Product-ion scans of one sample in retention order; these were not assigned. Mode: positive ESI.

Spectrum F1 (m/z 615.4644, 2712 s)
615.458 100.0, 613.440 34.2, 335.219 19.7, 612.442 17.0, 260.101 14.0, 387.208 13.3, 233.830 13.1, 532.359 12.6,
613.337 12.4, 589.620 12.2, 341.189 11.5, 121.106 11.2, 400.116 11.2, 584.877 11.0

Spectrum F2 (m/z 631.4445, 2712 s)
631.440 100.0, 628.908 37.9, 628.409 34.2, 629.414 30.7, 629.482 29.5, 629.540 27.3, 541.998 20.5, 628.921 20.5,
247.832 19.6, 498.915 18.0, 291.205 17.7, 628.780 17.1, 203.059 16.5, 530.956 14.9

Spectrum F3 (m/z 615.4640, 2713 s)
615.459 100.0, 613.446 79.2, 612.909 37.1, 613.515 34.9, 613.328 29.5, 335.218 29.1, 322.210 24.5, 336.226 23.7,
335.154 22.7, 333.196 21.6, 567.618 20.1, 612.420 19.8, 239.090 18.7, 207.127 18.0

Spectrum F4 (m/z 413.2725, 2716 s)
413.273 100.0, 191.112 44.7, 371.164 43.3, 296.123 34.0, 111.077 31.2, 231.031 29.1, 164.068 26.2, 388.109 26.2,
411.326 25.5, 301.697 23.4, 411.296 23.4, 411.167 22.7, 183.044 22.0, 313.318 22.0

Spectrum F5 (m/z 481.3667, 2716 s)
481.360 100.0, 187.101 56.9, 201.111 34.7, 160.080 31.7, 230.152 31.7, 478.340 30.5, 203.136 29.3, 202.130 28.1,
175.050 27.5, 381.310 27.0, 436.294 26.3, 197.226 25.8, 402.251 25.1, 222.964 24.5

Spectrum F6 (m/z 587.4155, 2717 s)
226.957 100.0, 585.445 100.0, 158.964 86.0, 243.831 79.7, 227.915 75.0, 247.118 75.0, 464.462 73.5, 585.577 73.5,
456.374 71.9, 253.158 70.3, 153.089 67.2, 249.102 67.2, 307.180 67.2, 313.269 65.6

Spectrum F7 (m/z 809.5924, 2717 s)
184.073 100.0, 807.549 58.8, 286.989 36.1, 806.668 26.0, 147.124 24.8, 119.083 18.5, 224.174 18.2, 535.289 18.2,
383.265 16.7, 111.115 16.4, 468.960 16.4, 719.599 16.1, 720.384 15.8, 807.625 15.8

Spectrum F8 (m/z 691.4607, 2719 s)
689.490 100.0, 358.318 38.0, 271.098 32.6, 374.986 26.5, 678.083 25.3, 687.396 25.3, 687.469 24.9, 503.448 24.5,
520.386 23.7, 637.247 22.4, 375.406 22.0, 599.465 22.0, 232.175 21.6, 277.187 21.2

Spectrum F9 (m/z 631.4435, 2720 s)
631.437 100.0, 628.410 80.9, 628.920 78.3, 629.411 42.2, 629.474 41.7, 629.266 34.8, 195.168 28.7, 628.468 28.7,
629.085 28.3, 195.137 27.8, 487.375 25.2, 120.964 23.5, 134.923 23.5, 226.947 23.5

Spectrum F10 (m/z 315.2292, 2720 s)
186.133 100.0, 215.056 86.5, 170.964 82.7, 259.114 76.9, 297.275 73.1, 239.241 67.3, 313.241 65.4, 103.953 63.5,
281.769 55.8, 313.332 55.8

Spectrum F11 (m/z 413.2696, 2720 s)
413.265 100.0, 301.148 69.9, 150.055 35.3, 216.133 33.3, 371.163 33.3, 297.237 32.0, 372.168 32.0, 116.051 30.7,
146.108 29.4, 123.853 28.1, 192.109 28.1, 299.270 28.1, 174.099 27.4, 187.117 26.8

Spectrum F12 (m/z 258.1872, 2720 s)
256.301 100.0, 197.171 84.9, 158.086 79.2, 204.115 75.4, 188.103 73.6, 256.266 73.6, 216.139 67.9, 256.190 26.4

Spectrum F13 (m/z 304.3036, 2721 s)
304.300 100.0, 124.081 18.8, 205.102 18.0, 239.032 17.3, 212.236 14.7, 216.078 11.3, 279.032 4.5

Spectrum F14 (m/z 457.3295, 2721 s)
457.326 100.0, 455.339 24.5, 174.149 23.8, 359.308 23.8, 176.073 19.9, 345.213 19.9, 328.027 18.4, 455.307 18.0,
179.121 17.6, 382.203 17.6, 455.203 16.9, 109.101 16.1, 315.229 16.1, 122.060 15.7

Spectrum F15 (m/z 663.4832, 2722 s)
661.458 100.0, 663.475 50.7, 628.405 35.9, 660.487 35.2, 269.023 26.3, 223.140 22.6, 660.772 21.9, 333.206 19.3,
628.932 19.3, 596.712 18.9, 302.205 18.2, 603.397 17.4, 122.093 16.7, 589.992 16.7

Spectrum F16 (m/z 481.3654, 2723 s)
481.364 100.0, 479.346 68.0, 225.111 41.3, 241.146 36.7, 415.267 36.0, 179.811 33.3, 424.843 33.3, 199.035 32.7,
437.326 32.7, 440.359 32.7, 478.302 31.3, 478.386 30.7, 284.205 29.3, 400.187 29.3

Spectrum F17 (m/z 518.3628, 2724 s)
216.141 100.0, 201.112 85.9, 381.300 51.9, 515.358 48.1, 217.141 32.8, 189.113 22.0, 174.023 21.6, 339.179 21.6,
516.354 21.2, 186.092 20.3, 274.258 19.9, 516.826 19.9, 117.949 19.5, 518.360 19.5

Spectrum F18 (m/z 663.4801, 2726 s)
661.456 100.0, 663.478 80.4, 311.290 31.1, 489.352 30.2, 661.399 27.8, 454.299 26.8, 525.301 25.8, 269.018 24.9,
233.133 24.4, 373.250 24.4, 318.202 23.9, 510.824 23.4, 439.199 23.0, 172.120 22.0

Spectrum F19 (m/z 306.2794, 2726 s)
304.298 100.0, 212.237 76.2, 148.946 32.1, 67.070 26.8, 304.193 26.2, 275.167 25.6, 92.064 24.4, 171.031 24.4,
91.055 23.8, 304.347 23.8, 213.242 23.2, 231.987 23.2, 250.126 19.0, 168.105 14.9

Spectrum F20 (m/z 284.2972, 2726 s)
284.293 100.0, 134.094 13.2, 282.219 12.8, 247.250 11.8, 156.088 10.2, 237.012 8.8, 256.106 8.2, 199.124 8.0,
201.179 8.0, 270.117 7.4, 249.258 6.8, 282.768 6.0, 173.173 4.6, 229.136 3.6

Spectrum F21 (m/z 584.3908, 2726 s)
166.047 100.0, 315.225 89.3, 582.412 86.3, 451.185 50.0, 329.169 49.0, 197.135 45.1, 582.282 42.2, 254.990 41.2,
299.318 41.2, 145.102 40.2, 447.289 40.2, 549.404 40.2, 417.381 39.2, 519.388 39.2

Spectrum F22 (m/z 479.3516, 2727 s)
202.124 100.0, 215.125 85.8, 258.186 68.2, 479.350 67.2, 259.190 63.7, 285.174 46.9, 121.012 43.4, 144.083 43.4,
231.161 41.6, 243.170 41.6, 313.212 41.6, 409.324 41.6, 213.167 39.8, 232.157 39.8

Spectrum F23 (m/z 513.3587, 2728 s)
201.115 100.0, 129.986 70.2, 469.327 70.2, 510.924 51.9, 217.146 49.0, 177.159 48.1, 310.249 48.1, 443.216 48.1,
297.220 47.1, 381.317 47.1, 236.132 44.2, 305.176 44.2, 511.323 44.2, 444.194 43.3

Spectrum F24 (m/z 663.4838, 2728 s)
663.477 100.0, 628.422 48.6, 661.460 48.1, 661.469 29.6, 387.216 27.8, 660.972 26.9, 379.153 25.9, 626.454 25.9,
327.235 25.5, 595.452 23.6, 633.432 23.1, 660.491 22.7, 317.200 22.2, 351.226 21.8

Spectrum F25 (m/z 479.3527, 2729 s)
259.189 100.0, 258.184 38.0, 343.131 33.1, 260.191 31.4, 476.422 29.0, 211.188 24.1, 137.008 23.7, 161.025 22.4,
179.094 22.4, 153.005 22.0, 322.239 22.0, 411.164 21.6, 136.032 21.2, 253.250 20.8

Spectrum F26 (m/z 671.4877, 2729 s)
671.486 100.0, 669.466 83.9, 570.371 35.1, 301.871 33.9, 333.192 32.7, 378.275 32.7, 609.363 31.5, 315.238 30.3,
572.887 29.8, 317.217 28.0, 226.950 27.4, 235.161 26.8, 323.186 26.2, 498.894 26.2

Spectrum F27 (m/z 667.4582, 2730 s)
667.451 100.0, 665.455 49.3, 446.273 45.1, 166.056 41.6, 396.746 41.6, 576.358 41.6, 367.899 40.1, 665.608 37.3,
292.109 35.9, 393.035 35.9, 543.375 35.9, 389.211 35.2, 663.491 35.2, 664.460 33.8

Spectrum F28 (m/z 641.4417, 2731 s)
639.422 100.0, 606.895 84.3, 507.131 76.5, 606.385 70.6, 359.237 62.7, 639.127 61.8, 145.107 53.9, 638.768 52.0,
263.283 50.0, 607.406 50.0, 638.441 50.0, 496.334 48.0, 507.165 48.0, 121.012 47.1

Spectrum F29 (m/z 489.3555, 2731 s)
216.139 100.0, 188.104 81.5, 487.328 76.5, 218.120 47.1, 487.385 46.2, 423.291 42.8, 240.918 39.5, 265.962 39.5,
280.176 39.5, 178.084 38.6, 487.369 38.6, 405.225 37.8, 451.354 37.0, 476.256 37.0

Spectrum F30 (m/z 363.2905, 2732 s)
226.950 100.0, 346.216 97.7, 361.243 44.6, 251.125 43.1, 316.208 42.3, 308.199 38.5, 361.118 38.5, 306.176 36.2,
302.282 35.4, 332.204 35.4, 234.125 33.8, 269.294 33.8, 213.179 33.1, 301.162 30.8

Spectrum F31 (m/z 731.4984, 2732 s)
727.506 100.0, 728.503 94.7, 731.490 88.1, 243.121 77.6, 304.693 73.7, 729.517 69.7, 209.130 68.4, 236.144 64.5,
710.570 63.1, 172.123 61.9, 365.248 61.9, 378.329 61.9, 551.491 60.5, 477.976 59.2

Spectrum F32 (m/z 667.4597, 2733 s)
665.437 100.0, 667.459 64.6, 664.479 50.9, 663.480 48.3, 117.097 41.4, 438.261 40.5, 599.295 40.5, 664.516 40.5,
662.425 39.6, 213.124 38.8, 399.909 38.8, 347.256 37.9, 381.158 37.9, 275.198 37.1

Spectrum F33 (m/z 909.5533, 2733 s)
283.019 100.0, 285.031 34.6, 302.209 30.7, 245.050 28.5, 626.479 27.4, 830.317 27.4, 137.134 26.8, 277.184 26.8,
226.949 25.1, 284.041 25.1, 443.257 25.1, 529.368 25.1, 701.396 25.1, 649.534 24.0

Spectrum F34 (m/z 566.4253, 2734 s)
137.061 100.0, 563.389 64.3, 417.375 56.2, 362.923 48.5, 564.404 47.4, 418.373 44.4, 497.370 38.6, 226.955 33.3,
563.494 31.0, 310.301 30.4, 418.427 29.2, 319.232 28.7, 532.296 28.7, 562.871 27.5

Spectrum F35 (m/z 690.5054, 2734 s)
690.496 100.0, 687.452 88.5, 293.712 53.8, 688.476 46.2, 686.797 43.1, 217.187 41.5, 515.313 41.5, 227.145 40.0,
584.046 40.0, 155.156 39.2, 177.159 39.2, 497.331 38.5, 349.201 37.7, 688.132 37.7

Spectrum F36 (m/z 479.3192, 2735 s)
259.187 100.0, 216.139 39.8, 479.313 39.8, 258.185 37.7, 260.189 33.9, 99.087 22.9, 175.095 22.0, 155.007 21.6,
285.719 21.2, 215.132 20.8, 232.157 20.3, 146.062 19.9, 241.158 19.9, 296.935 19.9

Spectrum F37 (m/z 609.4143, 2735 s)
606.395 100.0, 606.895 48.7, 607.397 46.5, 333.202 39.9, 607.318 26.7, 607.299 24.5, 186.119 20.1, 607.518 19.8,
438.233 19.4, 181.013 19.0, 532.833 19.0, 576.338 18.3, 605.842 17.9, 605.250 16.8

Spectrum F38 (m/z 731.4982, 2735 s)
731.493 100.0, 286.990 76.5, 729.517 66.3, 123.115 63.3, 728.007 63.3, 265.016 57.1, 596.372 54.1, 357.204 53.1,
457.485 52.1, 728.994 52.1, 373.166 51.0, 67.922 50.0, 356.148 50.0, 287.177 47.9

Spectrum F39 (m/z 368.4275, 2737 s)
368.424 100.0, 243.723 39.3, 284.294 39.3, 121.913 35.3, 356.081 35.3, 366.368 34.7, 214.010 33.3, 124.938 32.0,
309.164 30.7, 91.971 29.3, 366.130 29.3, 351.226 26.7, 243.155 26.0, 292.167 26.0

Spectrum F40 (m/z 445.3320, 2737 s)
445.326 100.0, 443.321 40.0, 175.142 25.0, 405.321 23.3, 442.315 22.2, 67.023 21.7, 245.075 20.6, 170.029 19.4,
283.250 19.4, 344.161 18.3, 443.275 17.8, 342.425 17.2, 381.303 16.7, 160.002 14.4

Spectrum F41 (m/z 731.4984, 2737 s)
731.505 100.0, 426.472 50.4, 315.947 49.6, 698.501 47.2, 728.028 46.5, 726.987 42.5, 521.149 41.7, 667.446 41.7,
626.742 40.2, 361.169 38.6, 727.513 37.0, 429.249 35.4, 442.302 35.4, 562.399 35.4

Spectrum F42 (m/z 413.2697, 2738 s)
413.269 100.0, 372.176 59.1, 159.125 45.3, 189.021 40.9, 106.087 40.1, 165.099 36.5, 117.076 35.0, 172.123 35.0,
137.059 34.3, 284.279 34.3, 395.292 34.3, 319.322 32.8, 371.166 31.4, 133.074 30.7

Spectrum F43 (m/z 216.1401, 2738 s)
130.967 100.0, 185.071 97.8, 171.084 95.6, 198.133 95.6, 157.089 88.9, 188.109 88.9, 132.071 82.2, 189.138 75.5,
146.094 68.9, 198.102 68.9, 163.124 20.0

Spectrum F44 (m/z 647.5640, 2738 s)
647.559 100.0, 645.495 68.5, 264.265 46.6, 645.430 42.5, 644.423 41.1, 402.264 36.3, 116.069 34.9, 606.435 34.9,
583.379 32.9, 533.150 32.2, 173.082 31.5, 121.012 30.1, 512.225 30.1, 625.524 30.1

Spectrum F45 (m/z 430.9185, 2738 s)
226.949 100.0, 429.311 28.5, 429.208 20.7, 311.301 17.4, 365.111 17.4, 361.188 17.0, 163.076 16.3, 177.157 15.9,
389.086 15.9, 274.146 14.8, 331.220 14.8, 348.243 14.8, 258.081 14.1, 240.915 13.7

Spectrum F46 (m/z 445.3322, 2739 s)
443.212 100.0, 293.096 84.5, 341.080 84.5, 443.325 82.7, 414.235 81.0, 313.266 79.3, 381.294 79.3, 158.965 77.5,
188.103 77.5, 430.676 67.2, 263.180 65.5, 429.179 65.5, 442.353 65.5, 205.085 63.8

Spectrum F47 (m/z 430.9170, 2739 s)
226.954 100.0, 227.961 53.4, 158.963 44.1, 428.306 31.1, 429.200 29.2, 210.989 28.0, 211.767 28.0, 77.081 25.5,
152.045 24.8, 348.911 24.8, 362.925 24.8, 405.353 24.2, 151.090 23.6, 356.167 23.0

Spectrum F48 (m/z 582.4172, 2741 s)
285.172 100.0, 149.024 98.0, 580.392 98.0, 512.333 96.1, 197.079 92.1, 373.212 92.1, 175.973 90.2, 315.226 90.2,
389.254 88.2, 448.262 88.2, 395.388 86.2, 148.835 84.3, 327.228 82.3, 166.053 80.4

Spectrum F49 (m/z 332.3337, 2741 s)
91.056 100.0, 240.270 100.0, 136.108 91.3, 292.936 73.9, 281.309 71.8, 291.148 71.8, 265.961 69.6, 319.130 58.7,
291.243 52.2

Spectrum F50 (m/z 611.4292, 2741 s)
609.405 100.0, 609.347 46.9, 608.742 44.1, 339.156 40.1, 335.218 35.1, 611.434 31.1, 245.075 28.8, 609.692 27.0,
609.073 25.2, 609.753 25.2, 318.316 23.9, 577.375 23.4, 576.887 22.1, 305.211 21.2

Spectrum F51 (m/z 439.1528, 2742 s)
437.331 100.0, 351.260 45.7, 271.037 40.9, 338.356 37.0, 223.764 36.2, 344.859 36.2, 390.169 36.2, 186.093 35.4,
439.150 33.9, 278.212 33.1, 315.184 31.5, 338.283 31.5, 419.294 31.5, 249.203 29.9

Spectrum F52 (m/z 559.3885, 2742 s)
557.412 100.0, 559.388 97.6, 557.447 93.6, 557.405 44.8, 405.209 41.6, 556.288 40.8, 425.081 38.4, 545.362 37.6,
516.357 36.8, 173.085 36.0, 422.252 35.2, 472.358 35.2, 556.332 32.8, 289.108 32.0

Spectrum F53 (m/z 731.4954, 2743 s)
687.454 100.0, 729.526 96.1, 261.171 89.6, 689.464 80.5, 274.179 76.6, 495.254 76.6, 598.099 76.6, 728.029 72.7,
729.987 71.4, 184.085 70.1, 463.195 68.8, 628.317 68.8, 201.157 67.5, 311.192 66.2

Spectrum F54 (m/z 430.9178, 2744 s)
226.951 100.0, 308.773 38.4, 135.045 36.0, 169.050 31.1, 227.952 29.3, 312.302 29.3, 150.053 28.1, 167.116 28.1,
311.298 26.8, 363.289 26.8, 415.337 26.8, 181.080 26.2, 133.074 24.4, 429.312 24.4

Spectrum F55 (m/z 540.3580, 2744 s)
540.358 100.0, 537.337 75.3, 132.989 67.0, 517.107 65.9, 482.295 62.4, 497.376 61.2, 537.593 60.0, 260.175 57.7,
200.959 56.5, 219.896 54.1, 118.120 52.9, 215.143 47.1, 401.941 47.1, 537.406 47.1

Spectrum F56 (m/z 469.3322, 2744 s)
467.314 100.0, 467.205 83.5, 190.124 64.7, 196.953 60.0, 198.965 60.0, 467.238 54.1, 90.994 53.0, 242.145 53.0,
188.103 50.6, 214.095 50.6, 392.337 50.6, 400.220 49.4, 355.095 48.2, 152.915 47.1

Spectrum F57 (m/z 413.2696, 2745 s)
371.179 100.0, 196.111 93.1, 396.322 86.2, 340.360 84.5, 247.197 79.3, 315.219 79.3, 301.143 77.6, 163.068 65.5,
261.991 63.8, 400.172 62.1, 410.330 58.6, 411.318 58.6, 228.911 56.9, 239.134 53.4

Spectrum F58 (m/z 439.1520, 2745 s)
371.165 100.0, 341.245 65.3, 437.310 65.3, 372.163 64.5, 338.281 57.9, 437.336 57.9, 341.091 47.9, 305.124 46.3,
349.164 46.3, 437.237 43.8, 158.053 43.0, 342.068 38.8, 436.404 38.0, 122.034 35.5

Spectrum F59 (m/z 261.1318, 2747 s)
261.129 100.0, 229.143 21.4, 221.107 18.5, 128.949 16.8, 248.143 16.8, 234.107 15.6, 215.114 14.3, 259.130 13.9,
259.105 12.6, 169.074 7.1, 259.185 4.6

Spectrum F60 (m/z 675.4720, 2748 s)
675.467 100.0, 673.500 37.1, 671.486 31.1, 470.932 26.2, 430.273 23.6, 180.110 22.9, 477.285 21.7, 532.012 21.7,
184.077 21.4, 641.437 21.0, 378.310 19.8, 226.963 19.1, 337.150 18.7, 530.861 18.3

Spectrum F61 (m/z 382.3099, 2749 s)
382.307 100.0, 350.134 34.2, 121.073 31.0, 131.085 31.0, 380.281 27.9, 367.185 27.2, 188.108 26.6, 341.248 26.6,
357.162 26.6, 226.953 25.3, 173.087 24.7, 173.129 22.8, 276.340 22.2, 243.943 20.9

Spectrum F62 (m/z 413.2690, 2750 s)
373.169 100.0, 395.301 92.3, 192.109 90.4, 260.078 88.5, 411.260 88.5, 411.314 88.5, 302.143 82.7, 373.789 73.1,
371.153 69.2, 371.164 69.2, 377.299 69.2, 191.104 67.3, 372.152 67.3, 389.014 61.5

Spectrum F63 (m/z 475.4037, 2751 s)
475.397 100.0, 473.338 95.4, 473.108 60.5, 319.371 59.6, 472.215 53.2, 200.139 48.6, 218.062 48.6, 244.170 46.8,
373.186 45.9, 341.212 44.9, 123.047 44.0, 171.012 44.0, 217.146 43.1, 121.012 42.2

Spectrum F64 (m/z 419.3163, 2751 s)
419.313 100.0, 149.946 29.8, 377.277 26.6, 338.202 23.4, 231.185 22.3, 275.201 21.3, 353.277 21.3, 187.144 19.7,
121.097 19.2, 304.305 19.2, 378.205 18.1, 257.181 17.6, 405.221 17.6, 226.950 17.0

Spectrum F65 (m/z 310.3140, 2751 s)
310.311 100.0, 242.922 25.1, 198.194 24.1, 158.975 21.5, 308.196 20.5, 308.230 17.9, 167.986 17.4, 281.306 16.4

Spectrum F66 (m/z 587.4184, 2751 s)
584.881 100.0, 584.382 69.8, 587.423 67.6, 585.387 33.1, 388.333 21.5, 168.048 21.1, 291.243 18.2, 384.365 17.8,
585.543 17.8, 215.108 16.7, 519.988 16.7, 571.255 16.4, 555.337 15.6, 308.951 15.3

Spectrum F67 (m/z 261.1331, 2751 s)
261.132 100.0, 259.149 20.6, 259.223 17.4, 248.126 17.0, 238.080 16.6

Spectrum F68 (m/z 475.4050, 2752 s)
171.010 100.0, 473.361 77.1, 121.010 74.5, 81.900 55.1, 374.240 53.4, 473.123 52.5, 239.118 51.7, 419.380 50.9,
407.312 49.1, 167.106 44.9, 428.331 44.9, 155.016 43.2, 120.955 42.4, 146.093 42.4

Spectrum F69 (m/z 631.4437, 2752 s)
631.438 100.0, 629.433 50.0, 430.906 22.6, 628.411 21.8, 628.946 21.8, 158.964 20.6, 355.222 20.6, 561.344 19.8,
235.778 18.7, 252.131 18.2, 349.198 17.9, 608.735 17.9, 619.925 17.9, 188.111 17.5

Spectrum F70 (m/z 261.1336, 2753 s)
237.090 100.0, 251.806 92.0, 259.106 92.0, 147.006 88.0, 137.943 78.0, 259.177 76.0, 195.143 54.0

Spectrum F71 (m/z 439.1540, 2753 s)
371.177 100.0, 437.235 66.7, 334.322 37.3, 350.365 36.7, 136.072 35.3, 138.137 30.7, 437.333 29.3, 419.237 26.7,
439.149 26.7, 399.317 25.3, 231.055 24.7, 236.092 24.0, 101.864 22.0, 265.246 21.3

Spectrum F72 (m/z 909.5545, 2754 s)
283.020 100.0, 158.967 19.8, 627.553 18.9, 907.608 17.2, 286.995 15.3, 226.977 14.3, 427.286 14.3, 629.849 12.3,
634.879 11.9, 341.313 11.6, 649.515 11.6, 149.107 10.9, 294.937 10.4, 907.520 10.2

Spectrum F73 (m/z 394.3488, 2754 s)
394.343 100.0, 125.005 35.0, 185.082 33.1, 392.203 32.5, 130.160 31.2, 186.082 30.6, 284.192 30.6, 307.268 30.6,
250.171 28.7, 328.233 28.7, 385.836 28.7, 135.094 26.8, 334.176 26.1, 351.375 24.2

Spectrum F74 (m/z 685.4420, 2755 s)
685.435 100.0, 150.128 18.8, 683.447 17.4, 475.891 16.7, 683.392 15.6, 315.229 15.4, 349.238 15.4, 318.210 14.6,
210.034 14.3, 682.592 14.3, 358.306 12.5, 231.927 12.2, 293.215 12.2, 302.247 12.0

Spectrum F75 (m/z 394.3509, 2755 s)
394.352 100.0, 379.304 16.5, 325.234 13.0, 379.389 12.3, 180.099 12.1, 235.158 11.3, 375.178 10.8, 266.277 10.1,
194.102 9.9, 317.901 9.9, 328.221 9.9, 392.336 9.9, 326.246 9.4, 387.388 9.4

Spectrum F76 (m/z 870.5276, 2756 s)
619.468 100.0, 870.528 72.9, 802.545 66.2, 743.466 53.4, 291.185 50.4, 184.076 48.1, 802.536 46.6, 868.573 46.6,
476.242 42.1, 146.983 41.4, 867.563 41.4, 226.952 39.8, 653.964 38.4, 265.960 37.6

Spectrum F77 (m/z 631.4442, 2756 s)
631.444 100.0, 629.403 75.9, 226.952 45.5, 362.926 35.0, 611.423 31.8, 158.961 30.0, 629.546 29.1, 349.208 26.4,
462.283 25.0, 562.366 24.5, 215.140 22.7, 334.197 22.7, 342.351 22.7, 293.221 22.3

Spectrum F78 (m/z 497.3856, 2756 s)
480.344 100.0, 202.119 90.1, 226.949 78.4, 480.379 61.3, 452.318 57.7, 209.150 51.3, 495.310 49.5, 342.248 48.6,
300.245 47.7, 106.066 46.9, 371.182 42.3, 158.110 41.4, 358.294 41.4, 495.369 41.4

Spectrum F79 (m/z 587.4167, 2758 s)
587.419 100.0, 585.410 34.4, 461.334 29.2, 107.089 28.6, 226.120 28.6, 327.199 28.1, 529.425 26.6, 583.906 26.6,
213.083 24.5, 584.380 24.0, 136.108 22.4, 544.414 22.4, 518.269 21.9, 383.179 21.4

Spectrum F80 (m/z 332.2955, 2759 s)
332.293 100.0, 240.270 18.1, 330.174 18.1, 230.074 14.8, 303.916 14.8, 297.055 14.5, 249.118 13.5, 325.905 11.9,
129.990 11.6, 51.982 11.3, 282.013 11.3, 287.167 11.3, 319.303 10.6, 139.116 10.3

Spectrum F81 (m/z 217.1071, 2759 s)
217.103 100.0, 164.994 14.4, 215.126 12.8, 201.137 12.1, 207.204 9.6

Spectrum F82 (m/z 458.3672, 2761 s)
456.346 100.0, 178.125 77.5, 455.338 69.4, 427.228 60.2, 121.014 55.1, 418.285 54.1, 176.057 51.0, 323.086 49.0,
151.041 45.9, 210.129 44.9, 223.122 42.8, 416.355 42.8, 122.062 40.8, 296.093 40.8

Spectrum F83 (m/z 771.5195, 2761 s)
194.999 100.0, 184.073 82.6, 226.954 54.3, 548.315 40.3, 705.431 39.6, 753.115 36.2, 164.015 35.6, 463.289 35.6,
705.511 35.6, 316.205 34.9, 334.314 34.9, 771.509 34.9, 371.237 34.2, 195.021 32.9

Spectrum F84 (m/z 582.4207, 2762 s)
166.055 100.0, 579.446 63.2, 197.084 50.7, 514.095 47.8, 337.284 41.9, 504.900 40.4, 517.365 39.7, 144.093 39.0,
210.123 38.2, 513.418 37.5, 491.282 36.8, 121.051 35.3, 307.191 35.3, 580.399 34.6

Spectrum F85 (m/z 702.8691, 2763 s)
226.952 100.0, 158.963 79.1, 699.455 71.8, 293.692 66.4, 280.176 59.1, 291.861 58.2, 430.919 53.6, 291.171 49.1,
700.430 49.1, 657.408 47.3, 281.185 45.5, 305.176 45.5, 362.903 43.6, 559.432 43.6

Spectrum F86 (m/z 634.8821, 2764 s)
362.927 100.0, 226.950 95.3, 158.966 94.5, 631.443 72.7, 357.207 69.5, 632.434 66.4, 430.912 52.3, 633.316 43.0,
229.179 39.1, 632.547 37.5, 630.872 36.7, 609.421 35.9, 173.077 34.4, 353.219 34.4

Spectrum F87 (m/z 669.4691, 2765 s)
667.570 100.0, 667.459 92.7, 667.496 75.0, 333.197 62.5, 667.532 57.3, 265.969 56.2, 414.291 50.0, 269.019 49.0,
403.345 49.0, 531.855 49.0, 191.126 46.9, 230.086 45.8, 335.217 45.8, 467.433 45.8

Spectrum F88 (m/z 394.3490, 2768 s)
394.344 100.0, 214.179 31.2, 134.097 28.0, 351.196 15.8, 391.281 15.5, 379.300 14.8, 294.961 14.1, 324.259 13.8,
323.257 13.5, 274.907 13.2, 247.247 12.5, 266.238 12.2, 348.157 12.2, 298.998 10.9

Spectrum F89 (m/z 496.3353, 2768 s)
226.951 100.0, 158.965 22.1, 431.952 21.3, 421.312 20.2, 146.117 18.6, 294.947 18.6, 356.114 18.2, 382.238 18.2,
493.364 17.1, 323.189 16.3, 362.928 16.3, 308.042 16.0, 131.088 15.6, 457.348 15.6

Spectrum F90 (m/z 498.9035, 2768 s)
226.952 100.0, 496.329 79.4, 497.378 69.4, 496.823 36.1, 218.129 35.0, 362.929 31.1, 455.330 31.1, 243.965 30.6,
497.282 30.0, 90.976 28.3, 497.136 27.2, 158.961 26.7, 332.186 26.1, 430.914 25.0

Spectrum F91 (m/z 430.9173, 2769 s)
226.953 100.0, 158.961 50.8, 429.317 35.7, 429.245 32.9, 228.956 29.8, 383.308 25.0, 163.071 20.6, 362.922 17.5,
247.244 17.1, 390.216 15.9, 160.115 15.5, 188.002 15.1, 227.961 14.3, 315.124 14.3

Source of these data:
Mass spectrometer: maXis
Dose: 8 mg per 100 uL
Run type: medium control
Material: plant feed
Study: Autism MIA mouse model 20140808
